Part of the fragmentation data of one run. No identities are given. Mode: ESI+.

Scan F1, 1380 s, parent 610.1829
peak_mz | relative abundance
--- | ---
73.046 | 88
147.065 | 41
149.045 | 36
167.055 | 7
207.032 | 6
221.084 | 64
225.044 | 7
239.095 | 30
266.999 | 54
281.051 | 49
285.010 | 44
299.062 | 34
326.966 | 8
344.977 | 7
355.070 | 100
371.101 | 4
400.985 | 19
415.037 | 4
418.996 | 7
577.127 | 6
610.184 | 68

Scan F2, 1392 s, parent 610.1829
peak_mz | relative abundance
--- | ---
73.046 | 83
147.065 | 36
149.045 | 35
167.055 | 8
207.032 | 6
221.084 | 60
225.043 | 6
239.095 | 30
266.999 | 46
281.051 | 41
285.009 | 42
299.062 | 31
326.966 | 7
344.977 | 6
355.070 | 100
371.103 | 4
400.985 | 14
415.036 | 4
418.996 | 7
577.126 | 4
610.183 | 70

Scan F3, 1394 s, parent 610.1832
peak_mz | relative abundance
--- | ---
73.046 | 88
147.065 | 39
149.045 | 35
167.056 | 7
221.085 | 59
239.095 | 32
266.999 | 53
281.052 | 45
285.010 | 48
299.062 | 37
326.966 | 7
344.978 | 7
355.070 | 100
371.101 | 5
400.985 | 15
415.038 | 4
418.997 | 8
577.127 | 4
610.184 | 67

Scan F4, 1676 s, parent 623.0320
peak_mz | relative abundance
--- | ---
125.992 | 23
331.953 | 34
393.973 | 64
540.006 | 100

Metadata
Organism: Montastraea cavernosa
Instrument: impact II
Preparation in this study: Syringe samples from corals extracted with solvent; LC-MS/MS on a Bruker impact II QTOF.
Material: coral syringe sample
Health: apparently healthy
Study: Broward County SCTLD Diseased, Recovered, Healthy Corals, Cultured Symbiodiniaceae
